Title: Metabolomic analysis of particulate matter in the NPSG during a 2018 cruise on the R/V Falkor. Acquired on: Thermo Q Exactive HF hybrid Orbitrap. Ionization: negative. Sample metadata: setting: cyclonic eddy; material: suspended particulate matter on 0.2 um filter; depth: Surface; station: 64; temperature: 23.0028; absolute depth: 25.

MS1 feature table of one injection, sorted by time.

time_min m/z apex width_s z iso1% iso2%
1.90 78.918 1.3e5 19 - - -
1.90 153.091 1.0e5 16 - - -
1.92 356.885 1.2e5 6 - - -
1.94 60.870 5.6e5 9 - - -
1.94 207.012 4.0e5 6 - - -
1.94 225.113 1.3e5 15 - - -
1.95 80.964 3.6e5 23 - - -
1.95 158.911 2.3e5 5 - - -
1.95 176.843 1.8e5 8 - - -
1.95 182.931 1.5e5 12 - - -
1.95 217.072 1.2e5 8 - - -
1.95 180.839 1.1e5 5 - - -
1.95 123.044 1.0e5 19 - - -
1.97 160.911 1.7e5 5 - - -
1.97 145.086 1.3e5 26 - - -
1.98 257.140 1.7e5 52 - - -
1.98 117.091 1.4e5 55 - - -
1.98 178.843 1.3e5 5 - - -
1.98 239.092 8.7e4 11 - - -
2.00 101.023 1.5e5 69 - - -
2.00 393.274 1.3e5 5 - - -
2.00 331.177 1.2e5 16 - - -
2.00 60.016 1.2e5 5 - - -
2.00 139.076 1.0e5 10 - - -
2.01 185.081 6.6e5 6 - - -
2.01 171.102 3.7e5 16 - - -
2.01 61.009 1.6e5 14 - - -
2.01 189.113 1.3e5 37 - - -
2.01 277.166 1.0e5 12 - - -
2.03 291.145 3.2e5 8 - - -
2.03 187.097 3.2e5 15 - - -
2.03 110.035 2.2e5 5 - - -
2.03 95.024 2.1e5 18 - - -
2.03 169.086 1.8e5 21 - - -
2.03 307.140 1.8e5 31 - - -
2.03 199.097 1.8e5 8 - - -
2.03 305.124 1.6e5 22 - - -
2.03 167.071 1.3e5 9 - - -
2.03 349.187 1.1e5 10 - - -
2.03 154.086 1.0e5 8 - - -
2.04 217.108 4.1e5 9 - - -
2.04 157.086 3.9e5 5 - - -
2.04 219.087 3.6e5 126 - - -
2.04 219.124 3.6e5 4 - - -
2.04 335.172 3.5e5 6 - - -
2.04 173.118 1.8e5 6 - - -
2.04 303.145 1.6e5 41 - - -
2.04 101.034 1.3e5 50 - - -
2.04 331.140 1.2e5 12 - - -
2.04 405.213 8.8e4 15 - - -
2.06 203.092 5.6e5 12 - - -
2.06 180.033 3.9e5 6 - - -
2.06 201.077 3.9e5 7 - - -
2.06 229.108 2.0e5 11 - - -
2.06 227.092 1.8e5 27 - - -
2.06 243.087 1.8e5 16 - - -
2.06 247.119 1.6e5 54 - - -
2.06 275.150 1.5e5 59 - - -
2.06 205.108 1.5e5 20 - - -
2.06 127.075 1.4e5 15 - - -
2.06 261.135 1.4e5 12 - - -
2.06 301.166 1.2e5 10 - - -
2.06 157.015 1.1e5 8 - - -
2.06 301.130 1.1e5 31 - - -
2.07 245.103 4.0e5 9 - - -
2.07 143.070 3.3e5 26 - - -
2.07 233.103 2.9e5 30 - - -
2.07 136.076 2.2e5 30 - - -
2.07 181.958 1.5e5 30 - - -
2.07 111.044 1.5e5 36 - - -
2.07 95.985 8.7e4 9 - - -
2.07 185.118 8.6e4 11 - - -
2.09 129.055 5.2e5 86 - - -
2.09 61.027 3.5e5 32 - - -
2.09 128.034 1.5e5 61 - - -
2.09 141.965 1.3e5 29 - - -
2.09 166.050 1.2e5 17 - - -
2.09 261.098 1.2e5 14 - - -
2.09 206.937 1.1e5 10 - - -
2.09 124.998 1.1e5 7 - - -
2.11 132.983 1.0e5 17 - - -
2.12 180.957 6.6e5 262 - - -
2.12 167.087 1.5e5 7 - - -
2.12 125.060 1.4e5 28 - - -
2.12 89.023 1.3e5 38 - - -
2.12 345.156 9.5e4 12 - - -
2.14 352.895 1.7e5 35 - - -
2.14 125.035 1.4e5 8 - - -
2.14 103.039 1.4e5 96 - - -
2.15 74.990 2.1e5 23 - - -
2.15 336.889 1.3e5 36 - - -
2.15 222.915 1.3e5 32 - - -
2.15 150.055 1.2e5 19 - - -
2.18 99.019 2.4e5 7 - - -
2.18 83.049 1.5e5 37 - - -
2.18 162.067 1.4e5 26 - - -
2.20 97.065 3.2e5 78 - - -
2.20 138.019 8.3e4 8 - - -
2.21 60.870 5.4e5 10 - - -
2.21 60.979 1.5e5 13 - - -
2.21 117.055 1.3e5 27 - - -
2.23 90.970 5.2e5 25 - - -
2.23 65.013 4.0e5 8 - - -
2.23 186.078 2.2e5 6 - - -
2.23 147.066 1.7e5 11 - - -
2.23 133.051 1.7e5 7 - - -
2.23 154.946 1.4e5 19 - - -
2.23 191.092 1.0e5 24 - - -
2.23 197.081 9.0e4 13 - - -
2.24 161.081 6.6e5 41 - - -
2.24 205.071 6.3e5 50 - - -
2.24 171.067 3.7e5 4 - - -
2.24 105.045 3.4e5 4 - - -
2.24 130.040 3.4e5 7 - - -
2.24 121.051 3.4e5 8 - - -
2.24 120.056 3.2e5 18 - - -
2.24 118.040 2.5e5 7 - - -
2.24 156.942 2.2e5 29 - - -
2.24 160.911 1.3e5 11 - - -
2.24 409.868 1.3e5 11 - - -
2.26 158.911 1.3e5 7 - - -
2.26 151.039 1.1e5 13 - - -
2.28 101.060 3.3e5 64 - - -
2.28 122.060 6.8e4 12 - - -
2.29 166.054 5.3e5 135 - - -
2.29 61.010 2.0e5 17 - - -
2.29 60.974 1.7e5 18 - - -
2.29 217.072 1.2e5 17 - - -
2.31 209.045 1.8e5 13 - - -
2.32 60.870 5.7e5 9 - - -
2.32 235.119 2.9e5 55 - - -
2.34 61.017 2.3e5 12 - - -
2.34 356.885 1.7e5 17 - - -
2.34 93.018 1.3e5 6 - - -
2.35 215.129 9.5e4 9 - - -
2.35 89.023 8.3e4 6 - - -
2.37 352.895 1.2e5 8 - - -
2.38 107.043 2.4e5 10 - - -
2.40 163.062 3.6e5 6 - - -
2.40 110.035 3.0e5 8 - - -
2.40 138.066 2.7e5 6 - - -
2.40 227.373 2.1e5 76 - - -
2.40 186.078 1.8e5 22 - - -
2.40 100.039 1.7e5 18 - - -
2.41 418.866 1.5e5 42 - - -
2.41 250.920 1.5e5 17 - - -
2.41 213.073 1.2e5 10 - - -
2.43 286.923 1.2e5 14 - - -
2.44 189.113 8.1e4 6 - - -
2.47 373.187 1.4e5 6 - - -
2.47 206.937 8.3e4 8 - - -
2.49 60.870 5.4e5 7 - - -
2.49 60.967 2.0e5 5 - - -
2.50 61.009 2.0e5 39 - - -
2.50 182.955 1.2e5 22 - - -
2.50 299.150 1.1e5 10 - - -
2.52 243.087 9.1e4 6 - - -
2.52 182.931 8.9e4 14 - - -
2.55 68.013 4.5e5 29 - - -
2.55 61.036 2.1e5 29 - - -
2.55 146.071 1.4e5 8 - - -
2.55 409.867 1.2e5 14 - - -
2.55 243.160 8.4e4 9 - - -
2.57 121.028 3.7e5 20 - - -
2.58 65.013 3.6e5 14 - - -
2.58 95.024 1.4e5 9 - - -
2.58 278.133 1.3e5 14 - - -
2.58 198.078 1.1e5 14 - - -
2.60 89.023 1.4e5 19 - - -
2.60 215.165 1.3e5 23 - - -
2.60 303.903 1.3e5 5 - - -
2.60 389.182 8.9e4 5 - - -
2.61 263.114 2.0e5 20 - - -
2.61 60.979 1.6e5 16 - - -
2.61 405.213 1.6e5 8 - - -
2.63 165.019 1.1e5 29 - - -
2.64 117.055 1.0e5 9 - - -
2.64 166.050 9.4e4 12 - - -
2.66 60.957 3.1e5 58 - - -
2.66 311.169 1.3e5 11 - - -
2.66 245.139 1.3e5 18 - - -
2.69 205.159 9.6e4 12 - - -
2.69 255.124 7.7e4 9 - - -
2.70 83.049 1.4e5 11 - - -
2.70 103.039 1.2e5 18 - - -
2.70 101.034 1.2e5 15 - - -
2.70 331.177 1.1e5 19 - - -
2.72 61.027 2.8e5 29 - - -
2.72 310.878 1.2e5 16 - - -
2.73 284.268 3.0e5 78 - - -
2.73 389.871 1.3e5 8 - - -
2.73 124.998 1.1e5 11 - - -
2.75 105.045 4.3e5 12 - - -
2.75 130.040 3.4e5 11 - - -
2.75 60.967 2.8e5 10 - - -
2.75 122.035 1.8e5 20 - - -
2.75 121.040 1.2e5 9 - - -
2.75 111.044 1.1e5 11 - - -
2.75 96.056 1.1e5 8 - - -
2.77 96.959 3.2e5 18 - - -
2.77 560.876 1.6e5 62 - - -
2.77 186.113 1.5e5 41 - - -
2.77 373.187 1.5e5 10 - - -
2.77 352.895 1.0e5 7 - - -
2.78 124.990 4.3e5 16 - - -
2.78 144.056 1.2e5 14 - - -
2.80 206.937 9.4e4 20 - - -
2.81 78.918 1.6e5 17 - - -
2.81 278.133 1.2e5 7 - - -
2.83 60.870 5.8e5 7 - - -
2.83 61.009 1.6e5 21 - - -
2.83 305.125 1.4e5 33 - - -
2.84 60.979 1.7e5 20 - - -
2.86 97.065 6.5e5 4 - - -
2.86 506.833 6.5e5 5 - - -
2.86 243.124 6.2e5 17 - - -
2.86 244.906 6.1e5 6 - - -
2.86 310.878 5.8e5 6 - - -
2.86 203.092 5.7e5 5 - - -
2.86 317.161 5.4e5 6 - - -
2.86 113.035 5.2e5 5 - - -
2.86 217.108 5.2e5 6 - - -
2.86 237.124 5.2e5 6 - - -
2.86 347.886 5.1e5 6 - - -
2.86 121.051 4.8e5 6 - - -
2.86 99.044 4.7e5 32 - - -
2.86 293.176 4.6e5 5 - - -
2.86 134.035 4.6e5 5 - - -
2.86 61.017 4.4e5 6 - - -
2.86 98.024 4.4e5 6 - - -
2.86 148.051 4.3e5 13 - - -
2.86 99.019 4.3e5 6 - - -
2.86 95.024 4.2e5 5 - - -
2.86 241.108 4.1e5 5 - - -
2.86 227.129 3.9e5 4 - - -
2.86 113.060 3.8e5 7 - - -
2.86 271.119 3.7e5 6 - - -
2.86 257.103 3.7e5 6 - - -
2.86 124.051 3.5e5 12 - - -
2.86 201.113 3.5e5 7 - - -
2.86 257.140 3.4e5 5 - - -
2.86 155.071 3.4e5 18 - - -
2.86 131.035 3.2e5 14 - - -
2.86 315.145 3.2e5 5 - - -
2.86 96.987 3.2e5 6 - - -
2.86 194.905 3.1e5 6 - - -
2.86 275.151 3.0e5 6 - - -
2.86 107.024 3.0e5 15 - - -
2.86 229.144 2.9e5 4 - - -
2.86 273.098 2.8e5 10 - - -
2.86 199.134 2.6e5 5 - - -
2.86 227.092 2.6e5 5 - - -
2.86 199.097 2.6e5 20 - - -
2.86 125.035 2.6e5 23 - - -
2.86 245.139 2.6e5 3 - - -
2.86 168.004 2.5e5 13 - - -
2.86 299.150 2.2e5 13 - - -
2.86 162.067 2.1e5 23 - - -
2.86 133.051 2.1e5 5 - - -
2.86 329.161 2.1e5 4 - - -
2.86 345.156 2.0e5 20 - - -
2.86 111.044 2.0e5 5 - - -
2.86 75.008 2.0e5 149 - - -
2.86 187.061 2.0e5 41 - - -
2.86 114.019 1.9e5 13 - - -
2.86 169.086 1.8e5 8 - - -
2.86 206.950 1.7e5 27 - - -
2.86 301.129 1.7e5 7 - - -
2.86 100.039 1.6e5 8 - - -
2.86 336.328 1.6e5 113 - - -
2.86 101.035 1.5e5 17 - - -
2.86 217.072 1.5e5 11 - - -
2.86 243.087 1.4e5 18 - - -
2.86 157.086 1.4e5 16 - - -
2.86 124.001 1.3e5 31 - - -
2.86 286.923 1.1e5 4 - - -
2.86 235.082 1.0e5 14 - - -
2.87 119.034 1.5e5 17 - - -
2.87 185.118 1.4e5 30 - - -
2.89 82.029 5.8e5 4 - - -
2.89 138.066 2.6e5 8 - - -
2.89 110.035 1.9e5 13 - - -
2.90 61.998 1.6e5 11 - - -
2.90 356.885 9.9e4 6 - - -
2.92 166.050 8.3e4 5 - - -
2.92 181.958 8.2e4 8 - - -
2.93 114.935 5.3e5 42 - - -
2.97 61.027 3.1e5 11 - - -
2.97 363.166 1.2e5 14 - - -
3.00 123.901 2.1e5 19 - - -
3.00 307.140 1.9e5 41 - - -
3.00 60.974 1.8e5 28 - - -
3.00 200.173 9.9e4 24 - - -
3.03 116.933 4.4e5 17 - - -
3.05 61.017 6.7e5 7 - - -
3.05 339.904 5.2e5 37 - - -
3.05 89.023 9.3e4 8 - - -
3.06 60.957 3.0e5 40 - - -
3.08 96.976 2.8e5 160 - - -
3.09 65.013 6.4e5 6 - - -
3.09 92.024 6.2e5 4 - - -
3.09 148.051 5.9e5 4 - - -
3.09 82.040 5.5e5 10 - - -
3.09 136.051 5.1e5 6 - - -
3.09 65.997 4.9e5 17 - - -
3.09 137.035 4.5e5 20 - - -
3.09 130.040 4.2e5 10 - - -
3.09 186.078 3.7e5 6 - - -
3.09 81.045 3.6e5 19 - - -
3.09 163.062 3.6e5 8 - - -
3.09 124.051 3.4e5 11 - - -
3.09 111.055 3.2e5 22 - - -
3.09 173.082 2.8e5 21 - - -
3.09 99.019 2.4e5 6 - - -
3.09 93.045 2.3e5 20 - - -
3.09 95.024 2.3e5 20 - - -
3.09 191.092 1.8e5 10 - - -
3.09 103.039 1.2e5 8 - - -
3.11 373.187 1.4e5 11 - - -
3.11 157.015 1.1e5 11 - - -
3.11 331.140 1.0e5 11 - - -
3.11 125.899 7.2e4 11 - - -
3.12 126.904 3.9e5 15 - - -
3.12 127.075 9.0e4 4 - - -
3.14 378.874 1.4e5 8 - - -
3.14 101.023 1.2e5 40 - - -
3.15 153.091 1.3e5 13 - - -
3.15 301.166 1.0e5 12 - - -
3.17 61.027 2.7e5 19 - - -
3.17 275.150 1.5e5 28 - - -
3.17 301.130 1.1e5 11 - - -
3.19 198.923 2.1e5 19 - - -
3.19 84.008 1.4e5 11 - - -
3.19 205.159 1.1e5 13 - - -
3.19 199.133 9.8e4 12 - - -
3.19 169.086 8.8e4 10 - - -
3.20 169.069 1.5e5 15 - - -
3.20 191.092 1.0e5 5 - - -
3.20 405.213 9.9e4 14 - - -
3.20 116.958 9.5e4 10 - - -
3.22 100.039 1.3e5 13 - - -
3.22 117.091 1.1e5 17 - - -
3.23 60.957 1.8e5 7 - - -
3.23 194.905 1.7e5 17 - - -
3.23 363.167 1.5e5 14 - - -
3.25 261.097 2.2e5 19 - - -
3.25 249.098 1.6e5 95 - - -
3.25 200.173 1.4e5 24 - - -
3.25 310.878 1.2e5 10 - - -
3.25 227.092 1.2e5 23 - - -
3.25 329.161 1.2e5 23 - - -
3.26 154.946 1.1e5 32 - - -
3.28 287.114 1.9e5 58 - - -
3.28 122.024 1.9e5 18 - - -
3.29 80.964 2.9e5 38 - - -
3.29 158.007 1.1e5 9 - - -
3.31 61.009 1.9e5 44 - - -
3.31 182.955 8.8e4 8 - - -
3.32 60.870 6.4e5 13 - - -
3.32 99.019 1.4e5 7 - - -
3.32 96.008 1.1e5 10 - - -
3.32 141.965 1.1e5 19 - - -
3.32 227.201 1.1e5 14 - - -
3.32 125.060 1.0e5 19 - - -
3.34 61.001 5.1e5 5 - - -
3.34 303.903 1.3e5 9 - - -
3.34 378.874 1.1e5 10 - - -
3.35 61.010 1.6e5 20 - - -
3.35 89.023 1.2e5 6 - - -
3.35 285.135 1.1e5 6 - - -
3.37 150.921 1.8e5 15 - - -
3.38 131.035 2.2e5 8 - - -
3.38 189.113 1.2e5 32 - - -
3.38 301.166 1.1e5 6 - - -
3.40 148.923 1.9e5 9 - - -
3.40 225.113 1.3e5 6 - - -
3.41 111.019 1.4e5 37 - - -
3.41 373.187 1.3e5 11 - - -
3.41 146.071 1.2e5 7 - - -
3.41 239.140 9.0e4 13 - - -
3.43 243.087 1.4e5 17 - - -
3.43 96.987 1.1e5 5 - - -
3.43 192.052 1.1e5 9 - - -
3.43 96.959 1.0e5 7 - - -
3.45 61.036 2.4e5 41 - - -
3.45 227.370 1.9e5 21 - - -
3.45 60.974 1.8e5 19 - - -
3.45 60.016 1.1e5 4 - - -
3.45 124.998 1.1e5 19 - - -
3.46 194.076 2.4e5 23 - - -
3.48 375.203 1.8e5 35 - - -
3.48 103.039 1.7e5 6 - - -
3.48 150.055 9.9e4 5 - - -
3.48 141.965 9.4e4 13 - - -
3.48 303.903 7.4e4 7 - - -
3.49 331.140 1.2e5 28 - - -
3.49 389.182 1.1e5 10 - - -
3.49 244.906 1.0e5 14 - - -
3.51 61.027 2.9e5 14 - - -
3.51 418.866 1.2e5 6 - - -
